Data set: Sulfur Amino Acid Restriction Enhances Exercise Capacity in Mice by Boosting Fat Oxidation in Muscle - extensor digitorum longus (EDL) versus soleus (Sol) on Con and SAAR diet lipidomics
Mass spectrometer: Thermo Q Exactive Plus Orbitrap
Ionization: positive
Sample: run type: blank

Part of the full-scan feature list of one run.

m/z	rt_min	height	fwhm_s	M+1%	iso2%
562.403	8.43	4.8e4	7	-	-
251.237	8.43	4.3e4	12	-	-
298.245	8.43	4.1e4	7	-	-
752.562	8.43	3.9e4	7	-	-
295.151	8.43	3.4e4	24	-	-
402.248	8.43	3.3e4	94	-	-
534.364	8.43	2.8e4	24	-	-
473.290	8.45	1.9e5	12	30	-
788.609	8.45	1.4e5	10	44	-
369.383	8.45	1.2e5	13	-	-
323.255	8.45	6.1e4	12	-	-
572.394	8.45	4.6e4	6	-	-
252.167	8.45	3.2e4	9	-	-
462.146	8.45	2.7e4	20	-	-
400.378	8.48	1.1e5	10	-	-
270.315	8.48	8.2e4	10	-	-
330.300	8.48	7.7e4	18	-	-
390.297	8.48	4.2e4	29	-	-
398.326	8.48	3.6e4	14	-	-
556.456	8.48	3.2e4	59	-	-
370.295	8.50	1.4e5	12	-	-
697.645	8.50	6.7e4	11	-	-
743.677	8.50	2.7e4	12	-	-
319.299	8.53	1.6e5	11	-	-
453.441	8.53	9.7e4	11	-	-
354.336	8.53	5.4e4	11	-	-
399.394	8.53	5.1e4	12	-	-
310.159	8.53	4.8e4	11	-	-
283.224	8.53	4.3e4	6	-	-
294.212	8.53	3.7e4	6	-	-
405.262	8.53	2.8e4	6	-	-
381.335	8.55	1.9e5	11	29	-
363.286	8.55	1.6e5	11	-	-
469.436	8.55	1.5e5	11	29	-
415.389	8.55	1.5e5	11	-	-
760.577	8.55	1.1e5	15	47	-
309.203	8.55	1.0e5	12	-	-
313.273	8.55	9.2e4	79	-	-
253.216	8.55	8.1e4	57	-	-
468.441	8.55	7.3e4	12	-	-
492.368	8.55	7.1e4	11	-	-
804.604	8.55	6.3e4	14	-	-
428.384	8.55	6.0e4	9	-	-
457.436	8.55	5.5e4	9	-	-
443.420	8.55	5.4e4	8	-	-
375.250	8.55	5.4e4	9	-	-
301.216	8.55	4.3e4	12	-	-
287.237	8.55	4.3e4	8	-	-
478.352	8.55	4.2e4	8	-	-
790.703	8.55	4.0e4	12	-	-
454.425	8.55	4.0e4	8	-	-
804.718	8.55	4.0e4	6	-	-
323.294	8.55	4.0e4	9	-	-
452.358	8.55	4.0e4	15	-	-
386.363	8.55	3.8e4	6	-	-
494.441	8.55	3.5e4	7	-	-
816.718	8.55	3.4e4	8	-	-
506.384	8.55	3.4e4	6	-	-
398.363	8.55	3.2e4	6	-	-
740.599	8.55	3.1e4	6	-	-
560.381	8.55	2.9e4	14	-	-
846.650	8.58	3.7e4	9	-	-
307.224	8.58	3.6e4	39	-	-
440.278	8.58	3.1e4	39	-	-
464.431	8.58	2.8e4	11	-	-
374.253	8.60	3.2e4	76	-	-
393.297	8.60	2.7e4	9	-	-
408.368	8.63	1.0e5	14	-	-
450.415	8.63	6.7e4	14	-	-
462.415	8.63	6.1e4	11	-	-
331.224	8.63	4.5e4	8	-	-
422.384	8.63	2.9e4	12	-	-
321.240	8.65	1.9e5	74	-	-
716.551	8.65	1.7e5	15	39	-
436.399	8.65	5.1e4	11	-	-
395.356	8.65	4.7e4	23	-	-
470.420	8.65	3.8e4	26	-	-
498.451	8.65	3.8e4	17	-	-
326.269	8.65	3.5e4	9	-	-
456.368	8.65	3.5e4	20	-	-
442.316	8.65	3.2e4	14	-	-
341.305	8.68	1.6e5	41	23	-
476.373	8.68	5.2e4	9	-	-
563.478	8.68	4.3e4	8	-	-
383.315	8.68	4.0e4	9	-	-
428.337	8.68	3.6e4	51	-	-
474.342	8.68	2.9e4	11	-	-
372.347	8.70	6.8e4	17	-	-
326.305	8.70	5.8e4	20	-	-
416.337	8.70	3.9e4	18	-	-
293.247	8.70	3.3e4	11	-	-
535.258	8.70	2.6e4	12	-	-
337.274	8.70	2.6e4	8	-	-
544.421	8.70	2.5e4	11	-	-
660.489	8.70	2.4e4	9	-	-
366.298	8.73	9.1e4	11	-	-
538.483	8.73	4.0e4	14	-	-
325.310	8.73	3.5e4	11	-	-
564.359	8.73	2.6e4	27	-	-
550.322	8.73	2.4e4	21	-	-
598.452	8.73	2.4e4	11	-	-
299.258	8.75	6.1e4	68	-	-
487.360	8.75	5.4e4	11	-	-
484.436	8.75	5.3e4	30	-	-
314.305	8.75	5.0e4	12	-	-
324.138	8.75	4.9e4	12	-	-
526.483	8.75	4.4e4	17	-	-
512.467	8.75	3.4e4	17	-	-
707.030	8.75	3.3e4	45	-	-
377.302	8.75	3.2e4	6	-	-
360.238	8.75	3.2e4	33	-	-
451.378	8.75	3.2e4	12	-	-
465.377	8.75	2.9e4	11	-	-
582.509	8.75	2.5e4	21	-	-
297.278	8.75	2.5e4	18	-	-
543.271	8.78	1.3e5	12	37	-
336.310	8.78	1.0e5	12	-	-
456.404	8.78	7.7e4	24	-	-
566.347	8.78	6.9e4	18	-	-
418.389	8.78	4.9e4	9	-	-
253.252	8.78	4.6e4	41	-	-
291.232	8.78	3.6e4	12	-	-
267.268	8.78	3.3e4	50	-	-
383.203	8.78	3.1e4	14	-	-
554.478	8.78	3.1e4	48	-	-
570.472	8.78	2.7e4	14	-	-
267.232	8.78	2.5e4	14	-	-
364.342	8.80	9.3e4	12	-	-
619.502	8.80	6.4e4	12	-	-
338.003	8.80	4.8e4	137	-	-
322.243	8.80	4.3e4	47	-	-
461.360	8.80	4.2e4	15	-	-
620.393	8.80	3.2e4	6	-	-
332.315	8.80	3.0e4	45	-	-
406.389	8.80	2.9e4	15	-	-
784.729	8.80	2.3e4	11	-	-
350.326	8.83	1.2e5	23	-	-
425.410	8.83	7.8e4	11	-	-
709.025	8.83	7.3e4	92	-	-
342.300	8.83	6.9e4	32	-	-
325.234	8.83	6.6e4	11	-	-
393.372	8.83	4.0e4	9	-	-
381.297	8.83	4.0e4	6	-	-
255.084	8.83	3.4e4	8	-	-
751.071	8.83	3.3e4	88	-	-
486.415	8.83	2.8e4	21	-	-
906.672	8.83	2.7e4	12	-	-
568.493	8.83	2.6e4	8	-	-
439.425	8.85	1.5e5	11	25	-
410.374	8.85	1.0e5	11	-	-
451.425	8.85	9.3e4	11	-	-
285.242	8.85	6.1e4	15	-	-
397.378	8.85	5.9e4	11	-	-
308.294	8.85	5.2e4	24	-	-
432.404	8.85	3.3e4	12	-	-
294.212	8.85	3.2e4	8	-	-
526.446	8.85	3.2e4	32	-	-
419.226	8.85	3.1e4	32	-	-
443.334	8.88	1.7e5	12	-	-
421.352	8.88	8.5e4	14	-	-
311.146	8.88	4.7e4	115	-	-
708.029	8.88	4.0e4	88	-	-
273.221	8.88	3.6e4	20	-	-
432.259	8.88	3.6e4	113	-	-
261.221	8.88	3.5e4	29	-	-
510.400	8.88	3.3e4	17	-	-
675.507	8.88	2.9e4	39	-	-
540.462	8.88	2.8e4	23	-	-
500.379	8.88	2.7e4	29	-	-
579.426	8.90	1.9e5	12	61	-
286.274	8.90	1.1e5	12	-	-
385.378	8.90	5.8e4	9	-	-
710.026	8.90	3.4e4	85	-	-
458.384	8.90	3.3e4	12	-	-
478.301	8.90	3.1e4	54	-	-
295.263	8.90	3.1e4	12	-	-
436.254	8.90	3.0e4	36	-	-
265.104	8.90	2.8e4	24	-	-
514.446	8.90	2.7e4	15	-	-
506.384	8.90	2.5e4	6	-	-
383.140	8.93	9.4e4	9	-	-
281.247	8.93	8.2e4	97	-	-
464.358	8.93	6.2e4	9	-	-
278.248	8.93	5.7e4	20	-	-
492.368	8.93	5.4e4	13	-	-
254.247	8.93	5.1e4	15	-	-
464.285	8.93	3.4e4	70	-	-
478.352	8.93	3.2e4	6	-	-
389.268	8.93	2.9e4	8	-	-
596.525	8.93	2.9e4	9	-	-
386.253	8.93	2.8e4	35	-	-
296.258	8.93	2.5e4	11	-	-
374.362	8.95	5.5e4	11	-	-
275.258	8.95	4.5e4	8	-	-
923.638	8.95	4.0e4	8	114	-
372.159	8.95	2.8e4	6	-	-
567.284	8.95	2.6e4	12	-	-
848.629	8.95	2.4e4	9	-	-
557.413	8.98	1.6e5	10	60	-
901.625	8.98	5.1e4	11	67	-
399.307	9.00	1.5e5	12	21	-
289.273	9.00	8.7e4	20	-	-
340.393	9.00	7.0e4	14	-	-
476.431	9.00	4.0e4	10	-	-
339.325	9.00	4.0e4	21	-	-
340.259	9.00	2.9e4	32	-	-
388.378	9.00	2.4e4	6	-	-
535.400	9.03	1.5e5	10	52	-
879.611	9.03	8.4e4	12	96	-
422.383	9.03	6.6e4	12	-	-
464.431	9.03	5.7e4	10	-	-
592.420	9.03	4.1e4	6	-	-
528.245	9.03	4.0e4	18	-	-
450.415	9.03	3.8e4	9	-	-
442.389	9.03	3.6e4	36	-	-
537.149	9.05	1.9e5	9	33	-
251.046	9.05	1.7e5	9	-	-
355.069	9.05	1.3e5	10	-	-
444.331	9.05	1.0e5	22	-	-
559.131	9.05	1.0e5	9	-	-
636.254	9.05	1.0e5	9	49	-
519.139	9.05	8.1e4	9	-	-
595.202	9.05	5.6e4	7	-	-
318.263	9.05	5.6e4	163	-	-
445.120	9.05	4.6e4	16	-	-
297.082	9.05	3.5e4	18	-	-
558.169	9.05	3.1e4	6	-	-
692.014	9.05	2.3e4	12	-	-
449.287	9.08	1.8e5	15	-	-
857.598	9.08	1.3e5	10	83	-
650.005	9.08	4.6e4	122	-	-
577.744	9.08	4.0e4	6	93	-
466.373	9.08	3.5e4	24	-	-
290.159	9.08	3.3e4	27	-	-
483.235	9.08	3.0e4	23	-	-
550.322	9.08	2.9e4	18	-	-
492.317	9.08	2.8e4	20	-	-
327.253	9.08	2.5e4	9	-	-
513.387	9.10	1.3e5	10	54	-
427.305	9.10	8.9e4	18	-	-
563.068	9.10	4.0e4	10	-	-
339.250	9.10	3.5e4	22	-	-
439.230	9.10	3.0e4	51	-	-
426.394	9.10	2.9e4	18	-	-
400.269	9.10	2.7e4	10	-	-
534.327	9.10	2.4e4	13	-	-
835.586	9.13	1.4e5	10	93	-
339.141	9.13	4.5e4	118	-	-
272.258	9.13	3.0e4	30	-	-
412.188	9.13	2.4e4	10	-	-
730.567	9.15	5.0e4	15	-	-
351.250	9.15	4.0e4	16	-	-
416.373	9.15	3.8e4	9	-	-
327.141	9.15	2.8e4	27	-	-
542.478	9.15	2.8e4	34	-	-
813.572	9.18	1.7e5	10	88	-
964.713	9.18	1.5e5	12	59	-
491.374	9.18	1.0e5	12	60	-
378.357	9.18	6.0e4	12	-	-
548.394	9.18	4.4e4	8	-	-
501.375	9.18	3.6e4	9	-	-
520.333	9.18	3.1e4	82	-	-
607.958	9.18	3.1e4	60	-	-
598.504	9.18	2.6e4	33	-	-
552.243	9.18	2.5e4	15	-	-
355.281	9.20	1.7e5	13	21	-
420.331	9.20	1.4e5	15	-	-
311.179	9.20	4.1e4	9	-	-
432.404	9.20	4.0e4	9	-	-
255.231	9.20	2.5e4	27	-	-
427.389	9.23	1.7e5	10	25	-
390.313	9.23	7.6e4	13	-	-
469.361	9.23	6.2e4	12	-	-
351.325	9.23	4.8e4	12	-	-
412.295	9.23	4.5e4	10	-	-
421.367	9.23	4.2e4	24	-	-
479.392	9.23	3.4e4	65	-	-
444.368	9.23	2.4e4	9	-	-
468.441	9.23	2.3e4	9	-	-
920.687	9.25	1.8e5	12	48	-
263.236	9.25	1.2e5	28	-	-
302.245	9.25	9.1e4	12	-	-
686.541	9.25	4.5e4	7	-	-
602.354	9.25	3.1e4	78	-	-
715.598	9.25	3.1e4	16	-	-
360.237	9.25	3.0e4	9	-	-
492.280	9.25	2.4e4	12	-	-
389.268	9.28	6.4e4	10	-	-
325.161	9.28	3.3e4	82	-	-
533.718	9.28	2.8e4	7	109	-
350.305	9.28	2.8e4	9	-	-
265.180	9.28	2.8e4	60	-	-
397.141	9.28	2.5e4	25	-	-
457.349	9.30	1.0e5	13	-	-
720.626	9.30	7.8e4	13	-	-
784.749	9.30	5.9e4	10	-	-
375.323	9.30	4.9e4	9	-	-
304.899	9.30	3.4e4	75	-	-
429.260	9.30	3.2e4	6	-	-
564.359	9.30	2.2e4	12	-	-
291.081	9.33	7.0e4	12	-	-
300.289	9.33	6.7e4	13	-	-
848.629	9.33	2.6e4	10	-	-
425.287	9.35	1.6e5	15	26	-
642.514	9.35	5.7e4	9	-	-
482.456	9.35	3.0e4	7	-	-
790.702	9.38	1.4e5	12	-	-
405.333	9.38	1.3e5	10	-	-
673.587	9.38	8.3e4	10	42	-
435.367	9.38	5.9e4	13	-	-
470.420	9.38	2.7e4	7	-	-
690.405	9.38	2.7e4	18	-	-
369.347	9.40	1.9e5	10	-	-
297.278	9.40	5.1e4	49	-	-
734.640	9.40	4.9e4	7	-	-
391.329	9.40	4.6e4	7	-	-
385.294	9.40	4.2e4	15	-	-
440.409	9.40	3.8e4	12	-	-
355.172	9.40	3.5e4	46	-	-
799.666	9.40	3.1e4	6	-	-
567.284	9.40	2.4e4	13	-	-
403.305	9.43	1.3e5	16	20	-
510.488	9.43	7.4e4	15	-	-
689.981	9.43	6.2e4	34	-	-
456.452	9.43	5.2e4	10	-	-
253.252	9.43	3.9e4	10	-	-
496.472	9.43	2.9e4	9	-	-
547.403	9.43	2.8e4	31	-	-
524.503	9.43	2.7e4	7	-	-
520.347	9.43	2.7e4	69	-	-
546.363	9.43	2.6e4	15	-	-
423.382	9.45	1.4e5	15	26	-
357.203	9.45	8.6e4	24	-	-
355.320	9.45	6.6e4	10	-	-
523.324	9.45	4.1e4	6	-	-
542.260	9.45	4.0e4	21	-	-
290.268	9.45	3.0e4	82	-	-
265.104	9.45	2.9e4	28	-	-
784.729	9.45	2.6e4	30	-	-
518.368	9.48	1.7e5	12	27	-
690.978	9.48	1.4e5	44	47	28
598.488	9.48	8.5e4	10	-	-
688.983	9.48	6.2e4	47	-	-
364.159	9.48	4.6e4	122	-	-
297.130	9.48	4.5e4	110	-	-
269.135	9.48	4.1e4	91	-	-
588.447	9.48	4.0e4	10	-	-
334.185	9.48	3.7e4	125	-	-
353.156	9.48	3.7e4	95	-	-
295.226	9.48	3.4e4	55	-	-
675.507	9.48	3.0e4	16	-	-
725.396	9.48	2.8e4	13	-	-
584.488	9.48	2.7e4	25	-	-
409.198	9.48	2.5e4	16	-	-
293.135	9.48	2.5e4	10	-	-
337.234	9.50	4.0e4	18	-	-
540.498	9.50	4.0e4	16	-	-
436.399	9.50	4.0e4	12	-	-
652.499	9.50	4.0e4	9	-	-
343.172	9.50	3.5e4	85	-	-
413.323	9.53	1.1e5	13	-	-
637.305	9.53	7.0e4	10	-	-
654.332	9.53	6.7e4	9	-	-
314.305	9.53	5.2e4	33	-	-
478.446	9.53	4.3e4	10	-	-
315.252	9.53	3.7e4	10	-	-
534.327	9.53	2.8e4	15	-	-
335.221	9.55	1.4e5	21	21	-
453.441	9.55	1.0e5	12	29	-
278.245	9.55	8.9e4	9	-	-
399.394	9.55	5.2e4	13	-	-
285.130	9.55	3.5e4	94	-	-
702.399	9.55	2.9e4	16	-	-
360.237	9.55	2.8e4	24	-	-
464.430	9.55	2.5e4	6	-	-
412.389	9.58	6.5e4	9	-	-
319.299	9.58	6.5e4	10	-	-
441.441	9.58	5.7e4	10	-	-
323.146	9.58	4.8e4	138	-	-
442.388	9.58	3.1e4	10	-	-
554.462	9.60	8.8e4	10	-	-
272.185	9.60	4.5e4	128	-	-
528.425	9.60	4.2e4	25	-	-
526.482	9.60	4.2e4	35	-	-
538.431	9.60	3.4e4	6	-	-
568.529	9.60	3.4e4	21	-	-
255.120	9.60	2.9e4	15	-	-
251.125	9.60	2.5e4	12	-	-
337.162	9.60	2.4e4	24	-	-
481.424	9.62	5.3e4	16	-	-
467.276	9.62	4.4e4	13	-	-
730.681	9.62	4.3e4	122	-	-
397.183	9.62	3.1e4	100	-	-
604.405	9.62	2.6e4	16	-	-
498.451	9.65	7.3e4	19	-	-
394.328	9.65	6.5e4	10	-	-
267.120	9.65	5.1e4	125	-	-
423.177	9.65	4.9e4	128	-	-
474.378	9.65	4.7e4	18	-	-
646.010	9.65	4.5e4	123	-	-
